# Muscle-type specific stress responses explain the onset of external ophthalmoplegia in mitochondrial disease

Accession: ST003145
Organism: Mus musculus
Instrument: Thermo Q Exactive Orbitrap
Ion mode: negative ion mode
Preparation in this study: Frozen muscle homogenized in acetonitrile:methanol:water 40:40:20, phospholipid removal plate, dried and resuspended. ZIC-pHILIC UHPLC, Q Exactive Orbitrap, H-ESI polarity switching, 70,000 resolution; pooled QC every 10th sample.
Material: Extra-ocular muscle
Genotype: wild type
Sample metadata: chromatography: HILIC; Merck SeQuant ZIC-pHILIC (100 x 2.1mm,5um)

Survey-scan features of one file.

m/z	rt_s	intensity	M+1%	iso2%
784.154	538	3.7e5	-	-
128.072	538	1.9e5	-	-
300.040	539	2.2e5	-	-
213.079	540	2.2e5	-	-
73.030	540	1.9e5	-	-
91.029	540	1.4e5	-	-
240.041	542	2.9e5	-	-
269.249	542	2.5e5	-	-
88.041	544	5.8e5	-	-
98.967	544	5.8e5	-	-
102.056	544	4.1e5	-	-
216.088	544	3.1e5	-	-
253.093	544	3.1e5	-	-
586.096	545	4.5e5	-	-
90.972	545	3.2e5	-	-
241.218	545	1.7e5	-	-
60.981	546	5.2e6	-	-
59.014	546	1.8e6	-	-
292.544	546	3.9e5	-	-
168.078	547	3.9e5	-	-
119.035	547	1.8e5	-	-
252.066	549	1.8e5	-	-
96.970	550	4.7e6	-	-
135.030	550	3.8e6	-	-
151.061	552	1.0e6	-	-
59.985	552	2.8e5	-	-
114.056	553	4.3e6	7	-
203.092	553	2.9e5	-	-
98.967	554	2.9e6	-	-
187.038	554	1.2e6	-	-
195.811	554	2.9e5	-	-
189.035	556	4.3e5	-	-
134.895	556	2.6e5	-	-
199.805	556	2.1e5	-	-
283.068	557	7.3e5	-	-
208.986	557	4.6e5	-	-
187.109	557	3.7e5	-	-
130.023	558	2.1e5	-	-
226.996	559	2.4e6	-	-
282.084	559	2.3e6	11	-
60.998	559	1.9e6	-	-
60.988	560	1.5e6	-	-
228.994	560	8.2e5	-	-
226.012	560	3.9e5	-	-
111.020	560	1.8e5	-	-
91.649	560	1.3e5	-	-
173.009	561	1.0e6	-	-
318.061	561	9.1e5	-	-
241.217	561	1.9e5	-	-
181.029	563	1.8e6	-	-
287.052	563	1.2e6	-	-
173.082	563	8.9e5	-	-
163.025	563	7.1e5	-	-
256.059	563	2.9e5	-	-
320.058	563	2.8e5	-	-
228.000	563	1.9e5	-	-
148.033	563	1.8e5	-	-
183.025	563	1.4e5	-	-
245.114	564	2.9e5	-	-
216.043	564	2.7e5	-	-
206.031	564	2.6e5	-	-
244.023	564	2.4e5	-	-
129.019	565	2.6e6	-	-
209.030	565	1.5e6	-	-
246.057	565	3.3e5	-	-
82.954	565	2.5e5	-	-
335.098	565	2.5e5	-	-
149.046	567	4.2e5	-	-
300.039	567	2.0e5	-	-
60.988	568	1.3e6	-	-
257.043	568	5.0e5	-	-
95.986	568	2.5e5	-	-
141.067	568	2.2e5	-	-
248.054	568	1.7e5	-	-
60.980	570	5.2e6	-	-
359.048	570	9.6e5	-	-
164.039	570	7.2e5	-	-
211.001	570	5.1e5	-	-
377.059	570	4.8e5	-	-
279.053	570	2.6e5	-	-
271.067	570	2.0e5	-	-
163.061	570	2.0e5	-	-
61.006	571	5.0e6	-	-
303.059	571	9.8e5	-	-
168.018	571	4.1e5	-	-
413.072	571	3.8e5	-	-
305.045	571	3.8e5	-	-
174.041	571	2.2e5	-	-
61.006	572	5.1e6	-	-
335.050	572	2.0e6	9	-
197.022	572	4.8e5	-	-
117.020	572	4.2e5	-	-
167.078	572	1.5e5	-	-
245.043	574	5.3e6	7	-
75.009	574	5.4e5	-	-
171.043	574	2.4e5	-	-
143.071	574	1.9e5	-	-
222.098	575	3.1e6	10	-
202.998	575	2.7e5	-	-
196.075	577	5.9e6	8	36
101.025	577	1.9e6	-	-
154.869	577	2.2e5	-	-
62.013	577	1.8e5	-	-
87.973	577	1.5e5	-	-
146.082	578	3.4e6	10	-
60.981	578	3.3e6	-	-
139.985	578	1.4e6	-	-
158.119	578	3.3e5	-	-
201.077	578	2.6e5	-	-
160.098	578	2.5e5	-	-
214.071	578	1.2e5	-	-
61.005	579	4.6e6	-	-
230.072	579	5.7e5	-	-
220.119	579	4.7e5	-	-
203.093	579	3.2e5	-	-
403.556	579	1.9e5	-	-
61.006	580	4.5e6	-	-
194.096	580	4.7e5	-	-
70.946	580	4.4e5	-	-
232.069	580	4.0e5	-	-
72.943	580	3.1e5	-	-
232.051	580	2.8e5	-	-
73.030	580	2.6e5	-	-
291.210	580	2.3e5	-	-
234.048	580	2.0e5	-	-
161.046	580	1.6e5	-	-
393.157	580	1.4e5	-	-
196.092	580	1.4e5	-	-
60.980	581	4.3e6	-	-
165.041	581	2.1e6	-	-
179.056	581	7.6e5	-	-
260.114	581	3.5e5	-	-
215.033	582	4.7e6	7	34
129.020	582	2.2e6	9	-
247.040	582	7.7e5	-	-
348.088	582	4.0e5	-	-
254.698	582	3.2e5	-	-
99.046	582	2.8e5	-	-
57.034	582	1.7e5	-	-
139.985	584	3.3e6	-	-
173.093	584	2.1e6	10	-
236.078	584	5.9e5	-	-
96.996	584	1.7e5	-	-
99.009	584	1.5e5	-	-
195.811	585	4.8e6	-	-
272.054	585	7.2e5	-	-
141.980	585	3.7e5	-	-
191.068	585	2.9e5	-	-
130.051	585	1.7e5	-	-
274.051	586	2.8e5	-	-
116.036	586	2.4e5	-	-
105.020	586	1.3e5	-	-
139.985	587	3.9e6	-	-
132.868	587	3.2e5	-	-
359.049	587	2.8e5	-	-
145.014	588	2.0e6	-	-
119.035	588	4.0e5	-	-
377.059	588	2.7e5	-	-
214.997	588	1.8e5	-	-
383.115	589	9.3e5	-	-
87.009	589	8.5e5	-	-
286.038	589	3.4e5	-	-
269.249	589	2.5e5	-	-
74.025	589	1.7e5	-	-
199.002	590	8.1e5	-	-
102.057	590	4.3e5	-	-
90.972	590	3.2e5	-	-
383.047	590	2.9e5	-	-
60.022	590	2.2e5	-	-
185.013	592	4.4e5	-	-
166.975	592	2.8e5	-	-
91.029	592	2.0e5	-	-
72.009	592	1.8e5	-	-
572.081	593	3.4e6	16	-
61.005	593	1.3e6	-	-
664.119	593	4.0e5	-	-
285.537	594	1.5e6	-	-
134.047	594	3.3e5	-	-
131.046	594	2.0e5	-	-
60.980	595	5.8e6	-	-
60.998	595	1.6e6	-	-
213.079	596	2.0e5	-	-
270.531	597	2.9e5	-	-
542.069	599	7.7e5	-	-
429.127	599	6.9e5	-	-
290.088	599	3.8e5	-	-
60.988	600	1.5e6	-	-
60.997	600	1.4e6	-	-
115.077	600	3.7e5	-	-
125.001	601	5.4e5	-	-
89.002	601	1.9e5	-	-
74.994	601	1.6e5	-	-
308.099	602	1.7e6	-	-
131.035	602	3.5e5	-	-
89.047	603	1.6e5	-	-
195.051	604	4.8e6	8	-
60.988	604	1.5e6	-	-
217.049	606	3.5e5	-	-
211.002	607	5.1e5	-	-
87.045	607	2.8e5	-	-
